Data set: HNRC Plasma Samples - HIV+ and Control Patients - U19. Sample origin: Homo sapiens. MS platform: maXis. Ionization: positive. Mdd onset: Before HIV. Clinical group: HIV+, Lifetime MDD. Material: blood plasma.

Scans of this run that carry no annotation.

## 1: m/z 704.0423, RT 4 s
645.0118:19 644.0074:100 622.0255:9 602.0154:9 84.0802:6

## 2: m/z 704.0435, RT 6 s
685.9712:5 645.0180:16 644.0096:100 622.0297:10 602.0281:14

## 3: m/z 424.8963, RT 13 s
390.9854:18 381.0261:100 337.0403:15 323.0164:15 255.0307:16 199.9899:26 191.0393:16 114.8926:16 112.8964:31 80.9485:13

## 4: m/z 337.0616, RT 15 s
337.0617:100 279.0569:81 233.0509:22 204.0244:76 203.0767:33 178.0086:26 175.0455:21 146.0184:37 138.0522:15 132.0032:55

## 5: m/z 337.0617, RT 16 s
337.0614:100 279.0566:75 261.0445:14 233.0495:17 204.0242:65 203.0766:26 178.0082:26 175.0461:22 146.0191:35 132.0027:55

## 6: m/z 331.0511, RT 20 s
329.0959:100 271.0911:25 261.0153:7 223.1083:7 204.0631:6 203.0527:15 196.0563:7 182.0420:20 136.0759:19 129.1041:6

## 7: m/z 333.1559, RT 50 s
185.0583:7 171.0644:8 170.0603:59 160.0949:9 159.0924:100 147.0775:13 142.0667:6 133.0828:5 132.0815:36 130.0508:20

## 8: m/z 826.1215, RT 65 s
644.0131:2 624.0331:2 623.0326:22 622.0275:100 540.0078:2 206.1004:2 205.0978:12 189.0725:2 188.0702:33 132.0809:1

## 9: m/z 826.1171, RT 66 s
644.0081:2 623.0303:16 622.0284:100 621.9370:3 540.0057:1 206.0989:2 205.0972:14 189.0731:6 188.0707:30 146.0597:3

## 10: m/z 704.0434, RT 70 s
645.0088:13 644.0098:100 603.0207:4 602.0203:11 86.0975:5 84.0801:8

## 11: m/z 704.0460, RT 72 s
646.0147:7 645.0151:13 644.0117:100 622.0318:6 602.0239:16 582.0176:5

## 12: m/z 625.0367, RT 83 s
623.0319:19 622.0288:100 558.0182:4 541.0101:2 540.0070:12 477.9891:5 475.9938:3 455.9882:2 415.9732:2 393.9712:3

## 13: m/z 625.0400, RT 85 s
623.0318:19 622.0287:100 558.0176:4 541.0090:2 540.0064:12 477.9899:4 475.9937:3 455.9874:2 415.9733:2 393.9713:3

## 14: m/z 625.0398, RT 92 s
623.0322:19 622.0288:100 558.0167:4 541.0100:2 540.0064:12 477.9902:5 475.9935:2 455.9877:3 413.9781:2 393.9708:3

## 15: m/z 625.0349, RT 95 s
623.0319:19 622.0287:100 558.0172:4 540.0062:13 477.9890:5 475.9947:3 455.9865:3 415.9733:2 413.9775:2 393.9719:3

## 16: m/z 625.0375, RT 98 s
623.0323:19 622.0287:100 558.0169:4 541.0095:2 540.0070:12 477.9895:5 475.9938:3 455.9878:2 415.9721:2 393.9713:3

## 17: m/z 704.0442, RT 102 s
685.9777:4 645.0114:16 644.0103:100 622.0279:4 603.0215:4 602.0222:7 582.0179:8

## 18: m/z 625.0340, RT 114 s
623.0320:19 622.0289:100 558.0166:4 541.0082:2 540.0062:13 477.9895:5 475.9937:3 455.9859:2 413.9770:2 393.9713:2

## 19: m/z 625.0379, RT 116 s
623.0314:20 622.0285:100 558.0176:4 541.0104:2 540.0064:11 477.9893:5 475.9933:3 455.9875:2 413.9781:2 393.9714:3

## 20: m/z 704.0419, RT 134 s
646.0307:4 645.0095:18 644.0118:100 622.0204:8 602.0201:15 84.0809:6

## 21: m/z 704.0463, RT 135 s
645.0083:7 644.0104:100 622.0254:9 602.0240:10 582.0052:4

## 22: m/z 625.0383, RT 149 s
623.0315:20 622.0286:100 558.0163:3 541.0089:2 540.0058:12 477.9898:4 475.9948:3 455.9877:2 415.9729:2 393.9705:3

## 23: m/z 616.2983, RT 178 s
558.0170:26 540.0030:100 477.9911:23 475.9980:21 455.9912:25 413.9826:22 393.9710:20 259.0930:37 241.0802:13 231.0968:49

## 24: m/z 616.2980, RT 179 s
558.0114:42 540.0051:100 477.9894:38 475.9944:35 455.9899:17 413.9744:25 393.9714:61 331.9539:26 259.0920:37 231.0952:26

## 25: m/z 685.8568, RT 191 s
685.8537:100 677.3437:10 676.8441:7 623.0297:5 622.0284:16 528.2707:6 500.2687:5 389.2531:5 215.1379:12 175.1201:11

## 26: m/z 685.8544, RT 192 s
685.8511:100 623.0252:7 622.0279:50 528.2811:7 518.2961:7 243.1315:7 215.1393:20 175.1204:10 102.0548:9 86.0948:7

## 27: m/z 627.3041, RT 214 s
625.0364:20 624.0342:100 542.0157:10 541.0067:6 419.2276:6 334.1351:7 300.1533:12 262.1503:11 171.1135:6 120.0823:9

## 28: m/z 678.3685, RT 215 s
643.3603:22 642.3533:32 432.2184:12 345.1740:15 257.1288:9 240.1354:9 201.1221:27 175.1188:11 174.1324:10 173.1283:100

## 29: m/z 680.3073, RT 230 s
392.2158:16 387.1510:19 316.1134:62 305.1819:14 245.0766:100 217.0822:65 204.1336:15 181.0606:15 136.0755:15 120.0798:25

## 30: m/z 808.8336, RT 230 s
759.8422:34 759.4159:26 758.4175:37 646.3375:28 645.3290:100 574.2954:52 445.2508:60 442.1616:25 313.1153:32 256.0922:40

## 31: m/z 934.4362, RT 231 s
934.4363:100 803.3367:52 785.3292:72 690.2567:81 672.2454:39 603.2278:63 514.1792:37 316.1125:48 288.1193:58 217.0820:59

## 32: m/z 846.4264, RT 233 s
785.0458:18 342.1295:20 314.1898:18 313.1863:100 242.1513:33 214.1543:22 185.1283:50 157.1333:78 136.0749:25 101.0700:33

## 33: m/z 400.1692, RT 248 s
342.6541:20 318.1198:9 282.1286:28 269.1195:11 260.1161:10 255.1224:24 243.1275:9 234.1186:13 186.0825:12 120.0809:100

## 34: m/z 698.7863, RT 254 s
497.2016:11 337.1523:9 268.1286:10 240.1357:16 235.1068:21 230.0769:10 207.1129:11 177.0870:66 121.0851:10 120.0804:100

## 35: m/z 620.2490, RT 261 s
558.0168:30 541.0086:10 540.0065:100 477.9889:37 475.9944:19 455.9896:18 415.9742:13 413.9770:12 393.9705:16 351.9601:9

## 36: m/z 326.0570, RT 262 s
326.0573:71 310.0453:45 309.0510:14 308.0457:72 282.0280:10 259.0175:5 258.0137:49 257.0157:15 256.0156:100 210.0399:11

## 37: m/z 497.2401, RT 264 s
303.1946:41 286.1873:12 285.1852:56 258.1932:20 257.1883:100 239.1787:34 227.1434:26 199.1478:31 159.1176:13 117.0687:12

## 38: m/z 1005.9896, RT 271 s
1005.9889:100 809.3811:69 808.8818:98 732.3463:27 731.8465:26 395.2303:39 367.2344:34 263.1379:65 110.0714:22 86.0977:23

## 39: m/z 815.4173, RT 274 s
815.4191:100 540.2473:17 522.2332:19 427.1573:53 409.1491:21 340.1273:42 322.1169:36 225.0973:25 175.1182:24 110.0707:48

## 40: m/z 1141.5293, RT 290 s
1141.5244:65 1017.9742:50 1017.4736:88 1016.9706:100 536.2532:22 449.2207:24 302.1472:37 249.1223:24 221.1286:38 155.0803:25

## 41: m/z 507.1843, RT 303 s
443.1398:100 425.1332:35 407.1218:40 363.1852:26 343.1348:20 213.9708:20 195.9577:19 172.9426:19 154.9319:42 136.9218:47

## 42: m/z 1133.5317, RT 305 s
1133.5328:82 1010.4767:38 1009.9770:64 1009.4746:100 1008.9709:95 536.2507:26 421.2211:23 302.1505:49 274.1567:20 221.1281:36

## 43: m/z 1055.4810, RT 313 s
552.2139:50 447.1746:32 429.1616:33 336.1392:88 318.1305:55 300.1181:48 231.0973:93 221.1304:40 217.0822:100 120.0810:56

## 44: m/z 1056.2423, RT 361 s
1056.2384:100 925.4980:20 924.8340:36 439.2520:29 395.2278:40 367.2334:50 310.2131:21 197.1268:23 169.1336:59 86.0974:33

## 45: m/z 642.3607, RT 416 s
559.3150:11 558.3162:27 540.3026:15 340.2906:25 339.2883:100 220.0357:10 206.1003:10 188.0934:23 152.0696:12 140.0701:8

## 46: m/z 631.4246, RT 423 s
595.4052:4 371.2082:3 355.2060:2 354.2039:15 353.2001:79 337.1962:4 336.1929:22 335.1898:100 318.1827:8 317.1793:42

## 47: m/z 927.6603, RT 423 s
631.4247:31 613.4145:31 596.4064:23 595.4036:61 371.2111:17 354.2042:21 353.1998:94 336.1930:17 335.1893:100 317.1787:36

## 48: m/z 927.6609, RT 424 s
631.4244:24 613.4130:22 596.4084:20 595.4036:49 371.2103:12 354.2040:17 353.2002:85 336.1934:18 335.1899:100 317.1784:31

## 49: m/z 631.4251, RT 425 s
595.3977:3 371.2122:2 355.2061:3 354.2030:16 353.2003:79 337.1948:2 336.1931:17 335.1898:100 318.1815:8 317.1786:38

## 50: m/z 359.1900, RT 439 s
359.1909:46 343.1946:6 342.1835:20 341.1795:100 227.0552:8 209.0519:10 191.0399:6 189.0191:5 151.0067:5 110.9731:5

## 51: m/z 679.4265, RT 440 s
379.2144:29 378.2021:4 377.1987:16 362.2120:7 361.2049:48 360.1895:20 359.1896:100 343.1862:6 342.1819:20 341.1790:97

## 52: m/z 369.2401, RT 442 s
369.2385:78 367.2148:64 352.2639:73 146.0944:63 133.0987:52 120.0822:56 119.0844:47 117.0701:100 107.0857:49 105.0685:46

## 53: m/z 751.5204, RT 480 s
751.5192:100 493.3960:5

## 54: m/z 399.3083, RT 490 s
399.3085:100 341.1817:14 311.2952:17 147.1167:5 117.9582:7

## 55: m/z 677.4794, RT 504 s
677.4831:100 353.2677:52 351.2540:9 351.2306:7 350.7604:13 350.2589:30 349.2689:7 349.2113:9 240.1485:7 231.1418:7

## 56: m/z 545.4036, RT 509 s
545.4030:100 543.3969:5 494.0005:5 343.1913:7 323.1450:3 169.0463:4

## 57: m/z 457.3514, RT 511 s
457.3508:100 398.2614:6 337.2053:9 97.0993:4

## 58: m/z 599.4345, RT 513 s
356.2281:3 355.2168:16 341.2038:3 339.2065:3 338.2095:19 337.2042:100 320.1958:11 319.1943:37 319.1448:3 181.0835:2

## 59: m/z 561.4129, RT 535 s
561.4133:41 559.3955:8 559.1317:100 339.2554:6 283.1858:5 281.1709:3

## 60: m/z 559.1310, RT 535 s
559.1305:100 557.3792:3 357.0718:6 301.0587:3 287.0089:3 283.1917:4 283.0501:3 225.0515:3 224.0657:3 223.0650:4
